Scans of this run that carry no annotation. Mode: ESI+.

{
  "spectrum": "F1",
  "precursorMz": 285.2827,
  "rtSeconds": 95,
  "data": {"282.016": 50, "273.217": 66, "272.255": 50, "271.897": 50, "270.917": 65, "264.932": 52, "256.915": 49, "251.911": 58, "250.914": 50, "235.130": 53, "211.093": 54, "210.077": 60, "207.103": 100, "207.064": 51, "196.126": 50, "181.982": 50, "180.983": 98, "165.172": 50, "164.153": 51, "163.148": 49, "162.973": 73, "160.128": 70, "152.942": 48, "131.106": 49, "121.099": 88, "107.969": 50, "101.060": 48, "101.000": 59}
}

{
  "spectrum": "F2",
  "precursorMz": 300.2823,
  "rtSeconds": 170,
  "data": {"298.339": 17, "298.114": 28, "291.752": 17, "281.084": 17, "276.204": 16, "263.733": 18, "262.925": 22, "252.145": 16, "248.082": 17, "247.092": 17, "243.101": 17, "235.157": 20, "224.113": 16, "224.012": 16, "223.084": 15, "209.149": 19, "193.128": 21, "170.039": 20, "152.077": 15, "147.107": 16, "140.143": 100, "137.066": 21, "135.118": 20, "131.085": 18, "129.065": 17, "123.116": 17, "123.079": 20, "97.992": 19}
}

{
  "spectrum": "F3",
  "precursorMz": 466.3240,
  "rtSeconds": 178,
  "data": {"449.335": 14, "448.302": 19, "447.188": 14, "431.294": 31, "430.291": 69, "413.285": 37, "412.283": 100, "352.739": 11, "338.248": 13, "337.248": 25, "319.239": 14, "318.206": 11, "312.938": 10, "309.998": 11, "249.114": 10, "239.129": 10, "217.084": 10, "213.163": 13, "209.132": 21, "193.119": 10, "189.124": 13, "179.100": 10, "171.113": 10, "145.099": 13, "143.086": 12, "138.093": 13, "137.098": 10, "125.094": 10}
}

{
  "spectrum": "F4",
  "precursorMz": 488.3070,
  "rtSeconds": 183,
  "data": {"485.791": 20, "472.023": 19, "471.284": 38, "471.219": 18, "470.286": 49, "457.687": 24, "450.312": 19, "432.280": 25, "431.275": 31, "430.238": 20, "423.114": 19, "419.237": 20, "414.892": 22, "414.264": 49, "413.265": 100, "403.179": 18, "387.062": 23, "318.096": 20, "313.114": 20, "302.977": 19, "295.109": 18, "293.109": 22, "251.116": 20, "222.911": 19, "219.138": 18, "216.916": 19, "186.141": 20, "158.072": 20}
}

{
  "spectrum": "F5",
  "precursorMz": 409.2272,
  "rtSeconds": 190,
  "data": {"407.212": 100, "394.214": 52, "393.163": 45, "391.209": 47, "377.230": 86, "375.213": 61, "365.192": 51, "353.169": 40, "335.115": 42, "333.163": 46, "330.931": 40, "327.922": 40, "319.222": 75, "291.148": 61, "264.162": 38, "254.045": 42, "235.127": 42, "233.056": 48, "231.136": 40, "225.149": 38, "223.092": 53, "221.112": 42, "217.084": 42, "209.117": 38, "171.071": 44, "162.101": 50, "157.095": 43, "136.075": 51}
}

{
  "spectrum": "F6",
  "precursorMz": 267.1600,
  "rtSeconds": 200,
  "data": {"265.133": 56, "265.075": 45, "250.861": 45, "238.914": 45, "237.087": 49, "236.061": 55, "233.114": 46, "231.085": 49, "209.116": 45, "208.054": 64, "207.136": 46, "201.094": 59, "194.126": 100, "193.119": 71, "184.016": 59, "170.970": 59, "168.966": 56, "153.056": 59, "153.038": 65, "149.979": 50, "149.056": 49, "148.086": 46, "142.021": 49, "137.056": 50, "133.102": 63, "130.055": 49, "122.054": 51}
}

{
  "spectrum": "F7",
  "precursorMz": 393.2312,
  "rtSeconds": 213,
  "data": {"391.250": 42, "391.204": 94, "376.184": 53, "375.205": 28, "367.186": 32, "348.188": 42, "347.181": 100, "346.175": 54, "331.231": 45, "325.077": 34, "317.170": 37, "304.969": 29, "293.218": 30, "268.016": 31, "251.981": 27, "249.149": 44, "230.124": 27, "223.131": 28, "201.128": 31, "197.881": 31, "194.129": 33, "180.991": 27, "149.024": 50, "143.086": 33, "142.014": 26, "123.043": 57, "122.028": 37, "93.069": 33}
}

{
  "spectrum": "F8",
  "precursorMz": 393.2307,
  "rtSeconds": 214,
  "data": {"391.206": 65, "375.211": 51, "363.150": 24, "360.984": 24, "348.183": 25, "347.182": 100, "346.172": 21, "345.173": 22, "335.225": 20, "308.147": 22, "275.153": 20, "264.172": 21, "255.144": 24, "247.139": 21, "235.119": 22, "223.128": 20, "217.088": 26, "211.050": 23, "207.073": 20, "205.081": 75, "195.124": 19, "194.127": 52, "192.117": 22, "184.002": 21, "153.122": 22, "135.073": 23, "115.057": 23, "72.903": 22}
}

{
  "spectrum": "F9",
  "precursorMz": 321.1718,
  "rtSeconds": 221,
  "data": {"319.219": 100, "319.190": 51, "288.987": 63, "278.200": 50, "277.222": 75, "277.137": 53, "275.200": 81, "251.170": 79, "250.920": 58, "246.276": 58, "246.232": 57, "245.079": 53, "242.986": 63, "242.130": 50, "240.989": 83, "237.133": 69, "233.150": 58, "223.112": 58, "218.950": 53, "199.143": 67, "198.997": 56, "196.980": 76, "178.111": 63, "163.107": 58, "162.975": 65, "141.084": 54, "111.079": 56, "107.090": 58}
}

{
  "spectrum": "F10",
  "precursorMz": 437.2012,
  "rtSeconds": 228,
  "data": {"435.233": 100, "422.206": 82, "417.187": 58, "394.226": 48, "393.210": 88, "380.190": 64, "372.161": 47, "368.881": 53, "367.903": 48, "352.123": 68, "347.140": 47, "340.188": 58, "311.177": 47, "310.111": 62, "303.116": 61, "294.853": 49, "288.014": 65, "272.170": 49, "265.143": 61, "224.134": 55, "223.132": 61, "211.105": 56, "210.045": 47, "189.094": 66, "188.069": 51, "137.024": 51, "133.062": 57, "105.068": 48}
}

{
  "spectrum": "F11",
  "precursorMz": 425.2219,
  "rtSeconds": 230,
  "data": {"391.205": 100, "380.167": 14, "379.165": 28, "375.210": 28, "361.166": 14, "354.041": 15, "339.821": 13, "321.169": 29, "307.148": 32, "306.232": 15, "306.177": 13, "304.164": 14, "295.149": 18, "289.145": 13, "262.150": 18, "261.145": 46, "247.119": 15, "237.070": 17, "235.127": 62, "231.094": 14, "231.058": 15, "223.129": 25, "208.959": 22, "183.062": 13, "175.067": 14, "165.090": 15, "151.076": 14, "110.030": 13}
}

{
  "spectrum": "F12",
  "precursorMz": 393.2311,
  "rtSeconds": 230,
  "data": {"391.206": 91, "375.207": 44, "349.198": 80, "331.222": 37, "331.098": 33, "323.196": 32, "310.135": 43, "309.170": 45, "305.160": 32, "293.137": 33, "291.153": 35, "279.148": 33, "277.127": 33, "276.165": 36, "263.155": 54, "250.158": 36, "243.141": 41, "235.132": 42, "234.156": 100, "218.085": 39, "183.075": 31, "175.030": 32, "173.095": 32, "169.107": 42, "167.068": 51, "155.081": 33, "136.996": 35, "131.120": 31}
}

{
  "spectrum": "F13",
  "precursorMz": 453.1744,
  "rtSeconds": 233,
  "data": {"450.202": 65, "446.396": 60, "429.961": 78, "423.019": 63, "409.191": 100, "395.269": 60, "375.208": 66, "370.166": 59, "362.698": 74, "345.146": 71, "336.132": 63, "334.143": 76, "327.161": 59, "319.158": 82, "311.060": 66, "309.206": 59, "304.878": 66, "295.157": 75, "293.153": 79, "288.148": 81, "249.110": 74, "223.035": 76, "219.097": 69, "197.013": 75, "188.069": 63, "186.138": 65, "182.109": 59, "171.120": 71}
}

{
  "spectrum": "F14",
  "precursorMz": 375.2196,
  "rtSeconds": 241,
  "data": {"373.199": 100, "355.140": 39, "340.251": 43, "335.878": 42, "332.937": 44, "318.178": 39, "313.173": 39, "306.909": 41, "297.093": 43, "295.192": 39, "289.184": 42, "285.150": 54, "284.831": 42, "277.141": 39, "255.074": 43, "239.034": 42, "237.124": 45, "236.931": 46, "225.208": 56, "211.154": 45, "201.088": 38, "191.067": 46, "159.075": 42, "153.048": 39, "143.072": 38, "140.081": 39, "123.085": 43, "105.073": 48}
}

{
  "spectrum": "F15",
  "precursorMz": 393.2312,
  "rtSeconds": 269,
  "data": {"391.209": 64, "375.216": 44, "373.206": 21, "357.203": 42, "347.180": 41, "345.162": 32, "337.039": 21, "319.181": 68, "318.179": 96, "317.171": 94, "304.166": 31, "292.161": 27, "291.155": 54, "289.180": 35, "277.197": 22, "263.161": 20, "234.153": 22, "234.124": 19, "233.118": 30, "231.136": 20, "223.129": 100, "194.130": 20, "194.003": 22, "193.082": 71, "189.090": 28, "167.063": 20, "147.044": 21, "117.030": 20}
}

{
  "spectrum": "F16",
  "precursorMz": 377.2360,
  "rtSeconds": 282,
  "data": {"375.217": 16, "359.218": 11, "358.881": 7, "333.178": 7, "331.186": 39, "329.189": 8, "322.178": 9, "307.184": 9, "303.185": 7, "301.172": 9, "299.100": 11, "291.188": 9, "290.182": 68, "289.178": 13, "250.155": 7, "237.142": 10, "236.135": 35, "235.128": 100, "224.130": 7, "223.129": 28, "205.130": 8, "199.081": 6, "193.117": 12, "189.086": 11, "179.146": 7, "166.092": 6, "158.960": 7, "110.032": 6}
}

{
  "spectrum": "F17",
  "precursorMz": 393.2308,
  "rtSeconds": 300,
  "data": {"391.208": 5, "374.137": 3, "359.213": 3, "357.198": 3, "347.186": 12, "345.163": 3, "329.169": 6, "318.182": 4, "291.151": 4, "290.179": 4, "289.176": 16, "287.153": 4, "278.147": 5, "277.142": 4, "251.127": 3, "236.133": 11, "235.130": 100, "234.121": 5, "233.149": 3, "232.138": 3, "223.129": 6, "218.147": 3, "205.083": 3, "192.109": 4, "180.111": 4, "178.106": 3, "125.018": 3, "121.023": 3}
}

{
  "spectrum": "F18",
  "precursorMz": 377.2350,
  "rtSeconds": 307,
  "data": {"377.232": 86, "375.316": 10, "375.259": 10, "375.213": 100, "357.209": 12, "334.879": 8, "331.187": 14, "321.178": 8, "317.205": 8, "316.250": 8, "297.199": 11, "296.167": 10, "290.186": 10, "289.174": 9, "275.163": 18, "249.139": 14, "247.173": 9, "238.151": 9, "237.143": 8, "236.131": 21, "235.128": 52, "234.273": 8, "234.161": 18, "224.137": 18, "201.122": 9, "187.062": 8, "141.077": 9, "131.047": 11}
}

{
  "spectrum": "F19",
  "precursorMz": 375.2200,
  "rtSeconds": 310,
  "data": {"373.228": 21, "358.207": 21, "335.156": 20, "334.238": 20, "320.180": 22, "291.154": 48, "290.178": 33, "288.165": 45, "287.119": 21, "275.165": 20, "257.097": 20, "250.156": 40, "249.150": 20, "236.135": 20, "235.130": 100, "234.156": 32, "232.106": 22, "224.069": 20, "217.151": 21, "209.100": 22, "201.122": 21, "195.110": 20, "194.089": 21, "189.086": 22, "178.082": 27, "148.016": 20, "123.039": 20, "93.079": 23}
}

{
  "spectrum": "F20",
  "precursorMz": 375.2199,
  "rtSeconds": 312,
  "data": {"360.228": 24, "359.217": 17, "357.205": 15, "334.180": 17, "331.189": 29, "330.179": 16, "329.172": 68, "317.176": 16, "312.967": 16, "291.159": 31, "290.185": 25, "289.184": 25, "289.143": 21, "288.166": 63, "282.889": 16, "275.170": 22, "263.153": 15, "253.126": 16, "249.152": 17, "236.159": 17, "235.129": 100, "202.122": 15, "192.037": 16, "187.072": 22, "185.114": 17, "165.090": 16, "145.057": 20, "92.889": 16}
}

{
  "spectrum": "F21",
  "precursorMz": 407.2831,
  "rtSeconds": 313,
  "data": {"405.251": 28, "382.187": 19, "377.238": 21, "365.848": 19, "365.182": 25, "363.156": 100, "361.230": 26, "361.196": 46, "360.863": 21, "350.298": 21, "344.256": 20, "343.166": 22, "343.020": 24, "329.235": 18, "309.206": 59, "299.161": 23, "280.160": 28, "257.106": 22, "251.103": 34, "249.070": 22, "245.119": 31, "235.130": 19, "224.113": 28, "223.125": 23, "222.083": 19, "221.054": 32, "181.096": 18, "175.038": 23}
}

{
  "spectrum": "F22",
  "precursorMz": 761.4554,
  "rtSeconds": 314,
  "data": {"685.414": 6, "645.155": 7, "628.366": 6, "472.915": 6, "408.065": 8, "407.272": 12, "394.226": 25, "393.223": 100, "391.207": 19, "389.183": 7, "375.213": 9, "360.212": 6, "359.221": 10, "348.180": 6, "347.181": 13, "290.178": 7, "260.137": 9, "236.135": 14, "235.128": 40, "234.133": 8, "223.125": 9, "222.121": 8, "220.147": 6, "211.143": 8, "188.083": 7, "150.093": 6, "148.049": 9, "119.045": 7}
}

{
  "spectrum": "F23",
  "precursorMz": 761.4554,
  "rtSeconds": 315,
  "data": {"471.855": 4, "409.204": 4, "407.234": 4, "395.233": 8, "394.226": 19, "393.222": 100, "391.196": 6, "376.219": 6, "375.211": 7, "359.222": 5, "347.179": 23, "346.159": 4, "330.180": 4, "329.170": 9, "321.164": 5, "305.143": 4, "290.181": 5, "289.176": 11, "281.114": 4, "275.153": 5, "272.972": 4, "240.195": 4, "236.133": 9, "235.127": 42, "224.122": 4, "223.131": 5, "205.086": 8, "135.043": 4}
}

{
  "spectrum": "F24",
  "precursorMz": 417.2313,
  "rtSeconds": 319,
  "data": {"402.233": 7, "387.211": 8, "383.221": 16, "372.182": 11, "371.185": 18, "365.125": 7, "330.190": 8, "314.181": 10, "313.266": 8, "313.183": 17, "305.352": 8, "289.148": 10, "260.130": 10, "259.127": 16, "246.117": 12, "245.113": 50, "233.114": 7, "220.102": 16, "219.097": 100, "207.101": 8, "195.099": 11, "194.079": 7, "184.089": 8, "180.082": 8, "179.068": 13, "168.083": 7, "167.065": 8, "146.070": 7}
}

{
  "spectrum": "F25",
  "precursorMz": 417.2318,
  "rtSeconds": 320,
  "data": {"399.197": 8, "372.185": 11, "371.180": 26, "368.243": 8, "360.213": 9, "313.177": 17, "291.126": 7, "290.095": 8, "285.145": 16, "259.131": 23, "246.117": 11, "245.114": 53, "229.129": 8, "220.102": 18, "219.098": 100, "210.094": 7, "205.085": 14, "199.077": 8, "193.078": 15, "179.067": 18, "177.084": 8, "175.069": 8, "167.072": 11, "159.118": 7, "149.020": 9, "143.038": 8, "117.073": 8, "106.044": 9}
}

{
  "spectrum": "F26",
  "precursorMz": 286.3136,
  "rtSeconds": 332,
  "data": {"284.284": 63, "239.157": 65, "229.072": 69, "220.941": 63, "220.183": 74, "189.124": 85, "167.078": 67, "149.134": 100, "135.080": 91, "134.953": 91, "131.081": 69, "109.064": 65}
}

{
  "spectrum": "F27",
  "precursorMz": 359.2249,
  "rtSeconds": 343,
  "data": {"359.221": 100, "357.205": 29, "317.277": 8, "313.220": 7, "289.187": 7, "287.211": 11, "286.189": 7, "275.166": 11, "262.157": 7, "245.125": 7, "245.050": 7, "237.167": 8, "229.195": 8, "215.109": 8, "205.130": 7, "193.128": 10, "191.100": 7, "171.116": 7, "171.076": 7, "161.095": 7, "157.101": 9, "156.092": 8, "151.075": 7, "144.117": 8, "141.086": 7, "129.052": 7, "68.081": 9, "57.993": 7}
}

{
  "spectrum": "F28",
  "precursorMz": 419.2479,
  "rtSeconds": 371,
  "data": {"419.245": 20, "416.233": 8, "385.232": 12, "383.216": 8, "332.154": 17, "331.149": 100, "315.150": 8, "313.139": 12, "293.134": 8, "288.163": 10, "287.160": 30, "273.149": 13, "247.127": 11, "246.160": 8, "234.075": 7, "233.118": 11, "220.101": 15, "219.132": 8, "219.097": 78, "213.128": 8, "207.095": 7, "205.083": 8, "180.074": 10, "179.068": 20, "175.083": 15, "167.064": 12, "136.088": 8, "135.046": 7}
}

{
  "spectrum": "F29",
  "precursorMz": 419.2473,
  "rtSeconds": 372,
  "data": {"419.243": 37, "417.224": 12, "385.229": 24, "374.919": 8, "373.194": 12, "339.011": 8, "332.152": 32, "331.150": 100, "314.141": 15, "313.137": 17, "309.207": 8, "288.158": 8, "287.158": 21, "273.149": 12, "272.137": 10, "269.164": 9, "229.083": 8, "220.104": 15, "219.097": 60, "207.099": 13, "199.067": 15, "182.128": 8, "180.072": 8, "179.067": 26, "172.130": 9, "170.060": 8, "138.062": 8, "124.048": 8}
}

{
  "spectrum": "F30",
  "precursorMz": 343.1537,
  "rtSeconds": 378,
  "data": {"341.114": 29, "327.206": 35, "326.102": 25, "324.949": 27, "324.178": 27, "308.927": 31, "307.910": 26, "301.140": 100, "291.235": 23, "260.979": 28, "226.132": 24, "215.097": 31, "205.022": 25, "197.101": 28, "187.009": 23, "175.027": 33, "156.134": 27, "154.077": 29, "133.060": 25, "121.104": 25}
}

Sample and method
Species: Cyanobacteria
Mass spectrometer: maXis
Preparation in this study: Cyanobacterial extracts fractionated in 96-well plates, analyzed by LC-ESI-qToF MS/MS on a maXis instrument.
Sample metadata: method: LC-ESI-qToF MS/MS, maXis
Title: Cyanobacteria
Repository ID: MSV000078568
